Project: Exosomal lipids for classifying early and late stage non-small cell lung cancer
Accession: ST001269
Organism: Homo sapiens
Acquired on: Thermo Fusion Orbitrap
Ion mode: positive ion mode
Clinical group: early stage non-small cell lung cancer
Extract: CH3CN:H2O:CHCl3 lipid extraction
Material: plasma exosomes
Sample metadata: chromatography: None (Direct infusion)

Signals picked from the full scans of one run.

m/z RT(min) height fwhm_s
634.876 1.86 3.1e5 87
702.864 1.86 2.9e5 48
173.449 1.86 1.1e5 59
219.174 1.95 5.4e6 54
193.122 1.95 3.0e6 49
221.154 1.95 2.0e6 32
235.169 1.95 1.9e6 75
270.279 1.95 1.6e6 86
279.232 1.95 1.2e6 60
226.951 1.95 1.1e6 211
432.280 1.95 7.3e5 70
476.307 1.95 6.3e5 70
249.185 1.95 5.6e5 38
430.914 1.95 5.6e5 33
255.159 1.95 5.0e5 44
209.117 1.95 4.2e5 49
520.333 1.95 4.1e5 70
277.216 1.95 3.8e5 44
362.926 1.95 3.8e5 184
179.107 1.95 3.2e5 70
692.480 1.95 2.8e5 65
217.159 1.95 2.8e5 54
564.359 1.95 2.7e5 70
331.224 1.95 2.6e5 44
333.204 1.95 2.6e5 70
239.128 1.95 2.6e5 32
694.496 1.95 2.5e5 38
459.416 1.95 2.2e5 44
529.462 1.95 2.2e5 60
299.185 1.95 2.2e5 27
251.164 1.95 2.0e5 54
251.201 1.95 2.0e5 71
271.154 1.95 1.9e5 27
624.847 1.95 1.8e5 92
223.133 1.95 1.7e5 59
313.201 1.95 1.7e5 22
253.180 1.95 1.7e5 82
205.159 1.95 1.6e5 81
516.302 1.95 1.6e5 38
608.385 1.95 1.6e5 87
265.180 1.95 1.5e5 38
560.328 1.95 1.5e5 54
371.228 1.95 1.5e5 70
303.193 1.95 1.5e5 43
236.177 1.95 1.4e5 59
285.170 1.95 1.4e5 43
556.860 1.95 1.4e5 33
180.138 1.95 1.4e5 32
604.354 1.95 1.3e5 49
389.257 1.95 1.3e5 70
207.174 1.95 1.3e5 76
237.148 1.95 1.3e5 54
267.195 1.95 1.2e5 38
275.162 1.95 1.1e5 70
191.107 1.95 1.1e5 43
269.175 1.95 1.1e5 54
420.885 1.95 1.1e5 92
678.618 1.95 1.1e5 38
203.143 1.95 1.1e5 16
692.835 1.95 1.1e5 163
652.412 1.95 7.7e4 60
1213.539 1.95 7.6e4 43
647.459 2.42 7.3e5 81
673.581 2.42 1.6e5 151
624.847 2.42 1.6e5 146
732.554 2.51 5.6e5 151
836.616 2.51 2.3e5 27
1009.912 2.51 1.9e5 151
537.165 2.51 1.8e5 151
745.643 2.51 1.7e5 140
874.776 2.51 1.5e5 145
801.684 2.51 1.4e5 151
831.805 2.51 8.0e4 49
199.169 2.51 7.4e4 98
645.558 2.51 5.4e4 27
812.616 2.60 1.2e6 151
731.606 2.60 3.4e5 151
524.371 2.60 2.4e5 145
698.662 2.60 2.1e5 145
669.629 2.60 1.6e5 145
1022.770 2.60 1.1e5 135
332.292 2.60 1.0e5 151
528.393 2.60 8.3e4 27
1058.932 2.60 6.9e4 32
614.572 2.60 6.3e4 27
388.355 2.60 5.8e4 27
814.688 2.69 3.5e5 151
759.638 2.69 1.5e5 145
705.582 2.69 1.3e5 135
400.379 2.69 9.8e4 145
796.585 2.69 8.3e4 27
824.770 2.69 8.2e4 118
1317.215 2.69 7.9e4 48
188.128 2.69 7.4e4 38
743.578 2.69 6.8e4 48
338.342 2.78 1.6e7 44
685.436 2.78 4.7e5 151
673.589 2.78 2.6e5 151
812.672 2.78 2.2e5 151
376.298 2.78 2.1e5 145
